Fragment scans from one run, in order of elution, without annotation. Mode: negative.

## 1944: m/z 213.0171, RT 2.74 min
99.0097 67
96.9208 33
94.9226 100
92.9249 33
87.0069 67
71.0117 67
59.0172 67
57.0349 33
40.9997 33

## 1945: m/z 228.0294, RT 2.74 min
148.0197 34
92.9263 9
76.9483 9
71.0153 9
69.0119 17
61.9887 9
59.0150 100

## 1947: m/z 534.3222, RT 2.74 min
281.2511 100
270.7884 5
270.0721 9
268.7990 5
224.0630 5
210.8326 5
168.0424 14
134.0469 19
115.0410 5
96.9568 9
45.0022 9

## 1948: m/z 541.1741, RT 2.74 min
541.1757 41
406.1145 51
281.2511 3
271.0637 55
134.0485 100

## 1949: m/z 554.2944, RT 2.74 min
542.1698 10
541.1757 54
480.3022 7
480.2899 7
406.1173 54
329.2452 10
329.2299 7
271.0637 42
255.2306 7
152.9997 3
135.0509 7
134.0453 100
61.9821 3
44.9974 3

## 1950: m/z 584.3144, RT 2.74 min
541.1625 40
534.3362 74
480.3206 16
406.1343 8
406.1145 16
329.2529 16
329.2274 8
328.2236 8
283.2316 8
281.2487 100
270.0675 16
255.2306 16
168.0369 8
44.9946 8

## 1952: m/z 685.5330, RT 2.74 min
685.5339 100
683.3577 2
635.4200 2
635.4023 2
634.4074 2
534.3232 7
534.3005 5
281.2558 5
281.2393 4
255.2126 2
168.0424 4
78.9555 2

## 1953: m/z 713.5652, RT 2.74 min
713.5619 36
686.5607 7
686.5239 18
685.5266 100
661.5252 4
534.2939 4
168.0442 4

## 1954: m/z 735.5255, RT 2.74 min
713.6032 9
713.5732 9
713.5544 18
686.5166 13
686.4540 4
685.5413 100
685.4677 9
676.4476 4
661.5216 13
661.4999 4
661.4529 4
281.2440 4
168.0369 4
92.9304 4

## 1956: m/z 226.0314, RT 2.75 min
190.0255 50
148.0161 50
147.0331 100
117.0328 50
72.0122 50
61.9854 50
42.0035 50

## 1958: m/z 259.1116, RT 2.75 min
205.8372 25
183.0194 25
181.1291 50
147.0450 50
130.0714 25
112.1104 25
91.0570 50
88.0361 75
74.0233 100
41.9971 25

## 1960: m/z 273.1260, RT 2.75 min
195.1461 33
195.1147 33
109.0372 33
96.9208 100
94.9253 100
74.0245 67
41.9980 33

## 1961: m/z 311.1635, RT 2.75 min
311.1633 100
195.1048 100
94.9281 100

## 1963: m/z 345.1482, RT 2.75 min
299.1560 18
267.1794 18
235.1443 100
229.1308 12
217.1343 12
178.1254 18
166.1206 12
148.0469 12
134.0501 12
111.0536 12
98.0222 18
78.9180 12
74.0245 58
42.0008 18

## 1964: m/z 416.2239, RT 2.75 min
311.1534 33
299.1487 33
281.2509 33
235.1443 100
229.1308 33
178.0822 33
150.8865 33
134.0452 33
130.0794 33
125.0724 33
94.9226 33
92.9249 33
74.0269 33
59.0139 33

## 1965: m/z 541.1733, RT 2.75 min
541.1720 58
407.1229 2
406.1170 45
271.0635 47
270.0673 4
134.0484 100

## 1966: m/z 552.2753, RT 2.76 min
552.2802 7
541.1622 52
478.2900 11
406.1114 52
327.2313 60
283.2480 19
271.0588 31
253.2096 7
196.0343 7
140.0090 7
134.0452 100
107.0334 7
78.9555 4
44.9946 4

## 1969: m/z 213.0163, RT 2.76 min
99.0069 50
96.9249 50
87.0173 50
87.0068 50
85.0312 100
57.0338 50

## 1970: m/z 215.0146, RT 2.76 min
96.9595 100

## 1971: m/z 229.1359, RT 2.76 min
186.0410 50
170.9968 50
96.9650 100
94.9240 100
91.0530 100
87.0081 50
74.0233 50
59.0161 100
57.9736 100
57.0360 50
41.9971 50

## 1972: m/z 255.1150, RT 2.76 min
201.8410 100
171.0924 50
149.0368 100
91.0664 50
91.0530 50
84.0094 50
41.9990 50

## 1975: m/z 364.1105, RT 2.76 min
229.0478 100
227.0765 17
227.0638 68
199.0381 34
157.0303 34
134.0484 68
96.9733 17
71.0164 17
59.0150 17

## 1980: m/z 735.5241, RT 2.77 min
686.5529 5
686.5125 3
685.5371 100
661.5392 3
660.5132 3
659.5060 29

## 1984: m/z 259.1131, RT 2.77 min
213.1238 20
181.1273 20
124.1094 20
112.1179 20
112.1060 20
111.0537 20
74.0221 100
41.9962 20

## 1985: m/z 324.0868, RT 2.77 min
181.1235 33
92.9276 100

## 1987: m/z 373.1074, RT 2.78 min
261.0936 14
261.0800 58
233.0955 14
229.1351 43
157.0374 29
157.0268 14
111.0196 100
79.9563 14
74.0197 14
59.0128 43

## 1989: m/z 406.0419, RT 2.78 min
396.1297 10
271.1029 48
271.0613 7
261.0800 34
157.0321 13
147.0502 3
134.0452 100
113.0214 3
107.0320 3
96.9526 3

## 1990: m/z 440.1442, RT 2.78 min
374.1486 10
316.1680 10
305.0763 100
271.0937 21
266.8029 10
157.0268 10
148.8619 10
147.0417 10
134.0452 41

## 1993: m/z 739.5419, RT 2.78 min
739.5505 2
737.5342 2
690.5611 2
689.5645 12
688.5428 8
687.5439 100
685.5079 2
659.5099 3
659.4846 2

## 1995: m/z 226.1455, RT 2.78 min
190.0392 25
164.0049 25
134.0403 25
117.0359 25
112.0019 25
94.9281 25
89.0410 25
72.9909 25
58.0336 50
58.0261 25
43.0039 25
42.0017 100

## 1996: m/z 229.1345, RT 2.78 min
170.9932 33
149.0248 33
128.0140 33
109.0402 67
96.9568 33
94.9240 67
93.0130 33
91.0544 100
86.0227 33
82.0161 33
74.0233 33
57.9747 67
41.9981 67

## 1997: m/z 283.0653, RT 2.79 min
228.9480 25
155.0417 25
114.0184 25
111.0270 50
92.9317 100

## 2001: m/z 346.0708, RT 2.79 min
300.1534 20
236.1388 20
233.0912 20
229.1351 40
178.1179 20
157.0321 20
134.0566 20
134.0501 100
115.0395 20
96.9208 20
85.0286 20
78.9168 100
74.0269 40
41.9971 20

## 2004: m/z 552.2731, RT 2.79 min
396.1213 15
328.2388 15
327.2263 55
283.2434 47
261.0823 65
242.0419 37
177.1628 15
157.0339 22
147.0485 15
140.0140 15
135.0541 15
134.0420 100
67.0555 7
44.9993 15

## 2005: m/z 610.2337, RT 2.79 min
610.2253 10
552.2936 20
552.2704 49
437.2574 10
327.2365 100
283.2670 20
283.2386 49
261.0686 10
242.0375 10
229.2053 10
196.0422 10
44.9955 10

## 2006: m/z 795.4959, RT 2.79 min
745.5888 22
745.5581 68
745.5351 59
745.4891 11
744.5532 11
610.2080 11
552.2540 11
536.3875 11
327.2391 33
327.2111 11
283.2457 11
94.9226 22
92.9249 100

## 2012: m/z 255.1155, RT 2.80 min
251.1011 67
201.8311 33
198.9470 33
182.9340 33
171.0980 100
149.0351 67
147.0451 100
131.0493 33
129.0399 100
91.0517 33
61.9898 33

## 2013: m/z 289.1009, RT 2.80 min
255.1115 100
171.0888 67
149.0317 67
149.0248 33
137.0701 33
135.0590 67
127.0365 33
116.0530 100
109.0739 33
96.9236 33
94.9199 33
91.0611 33
91.0530 33
74.0052 33

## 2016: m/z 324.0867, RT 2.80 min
134.0452 100
92.9249 19

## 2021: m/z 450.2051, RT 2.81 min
362.1114 29
333.1063 22
316.0780 46
260.0797 74
253.2164 36
228.0559 22
198.0442 36
189.0641 29
187.1197 22
186.1158 22
134.0452 100
130.0859 38
113.0333 15
58.0314 15

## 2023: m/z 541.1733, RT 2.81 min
541.1656 45
406.1143 49
271.0612 35
135.0460 3
134.0469 100

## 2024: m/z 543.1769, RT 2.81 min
543.1746 54
541.1787 48
493.3322 3
408.1273 33
407.1174 9
406.1200 45
273.0707 18
272.0616 11
271.0590 30
136.0455 4
135.0476 16
134.0485 100

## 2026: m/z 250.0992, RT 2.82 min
250.1003 21
146.0518 100
130.0539 11
128.0411 42
89.9356 5
85.0300 5
84.0120 11
80.9672 5
76.9705 5
71.0153 5
60.0134 5
59.0118 5
43.0020 5
42.0072 21

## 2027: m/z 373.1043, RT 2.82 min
261.0802 46
259.1064 9
250.1581 9
250.1381 9
189.0662 9
181.0461 9
157.0287 18
157.0164 9
146.0518 18
128.0379 9
111.0182 100
61.9932 9
59.0161 56
41.9954 9

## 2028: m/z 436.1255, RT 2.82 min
239.2303 67
229.0544 33
196.0424 100
189.0527 33
186.0527 33
157.0340 67
146.8680 33
140.0125 67
136.0669 33
134.0486 100
123.9483 33
113.0199 33
94.9131 33
78.9543 33

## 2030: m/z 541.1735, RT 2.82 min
541.1693 49
406.1118 47
271.0638 37
135.0493 2
134.0469 100

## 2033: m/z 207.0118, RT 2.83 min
202.1068 33
160.9869 33
148.8637 33
136.0538 100
130.0860 33
91.0169 33
89.0145 33
76.9668 33
66.0012 67
43.0011 100
42.9947 67

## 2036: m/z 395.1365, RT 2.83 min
261.0734 13
260.0844 20
251.0990 2
157.0304 4
156.0319 14
147.0469 4
134.0469 100
129.0336 8
92.0278 2

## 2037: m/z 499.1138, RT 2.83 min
481.0910 15
463.0912 10
364.0554 10
326.0533 5
292.0802 5
291.0892 5
261.0688 20
260.0799 20
207.0144 15
157.0234 5
156.0301 10
134.0502 100
107.0350 10
87.9716 5

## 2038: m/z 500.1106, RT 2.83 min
500.1031 20
482.0870 15
464.0895 20
450.2874 10
365.0508 5
347.0362 15
327.0461 5
326.0634 10
303.2214 15
260.0776 5
207.0124 15
150.8849 5
135.0444 5
134.0469 100

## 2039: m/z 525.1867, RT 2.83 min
500.2728 36
453.3369 36
390.1178 54
372.1131 18
326.0482 18
303.2458 18
303.2263 18
292.0730 18
284.2471 18
258.0851 18
233.0828 36
219.0623 18
207.0023 18
134.0437 100

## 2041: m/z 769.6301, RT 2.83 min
767.1873 4
717.5652 8
711.5367 4
660.5355 8
660.5139 8
659.5536 4
659.5031 100
281.2441 4
168.0370 4
94.9282 8
92.9277 4

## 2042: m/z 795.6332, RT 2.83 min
795.6357 100
793.1170 3
769.6490 6
769.6139 8
745.5509 11
745.4896 3
744.5614 3
744.5384 2
717.5351 2
659.5356 3
659.5031 5
659.4706 2
94.9227 3
92.9304 17

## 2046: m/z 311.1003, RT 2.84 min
257.9248 50
239.1412 50
227.1318 50
195.1502 100
135.0526 100
124.0360 50

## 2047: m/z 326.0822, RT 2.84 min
266.0898 3
134.0470 100
59.0150 7

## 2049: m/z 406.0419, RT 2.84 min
370.0695 9
311.1637 9
299.1563 9
271.0985 100
271.0615 9
270.2547 9
267.1659 19
235.1360 9
229.1246 9
178.1199 9
134.0502 28
111.0508 9
94.9268 9

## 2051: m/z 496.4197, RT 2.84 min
479.2652 50
464.3136 100
464.2773 50
436.2710 50
425.2679 50
283.2767 50
264.7735 50
196.0306 50
171.9888 100
96.9236 50

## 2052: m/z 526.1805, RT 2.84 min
508.0785 10
497.1663 10
496.4115 20
496.2769 10
476.2982 10
464.3197 10
391.1120 30
391.0898 10
329.2479 20
301.2208 10
259.0838 30
258.0760 10
134.0470 100

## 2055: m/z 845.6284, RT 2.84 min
796.6588 8
796.6191 8
795.6319 100
795.5764 8
793.6435 8
714.5760 8
713.5359 12
713.4496 8
688.5433 4
688.5248 8
687.5518 77
687.5039 16
663.5328 4
661.5110 4

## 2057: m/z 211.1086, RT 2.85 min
130.0876 100
94.9241 40
92.9277 40

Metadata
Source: Homo sapiens
Instrument: ABI Sciex 6600 TripleTOF
Sample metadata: strain: PLC/PRF/5 (PLC) hepatocellular carcinoma cell line; genotype: circLARP2 knockout; material: Cultured cells; chromatography: HILIC; ACQUITY UPLC BEH Amide (100 x 2.1mm,1.7um)
Project: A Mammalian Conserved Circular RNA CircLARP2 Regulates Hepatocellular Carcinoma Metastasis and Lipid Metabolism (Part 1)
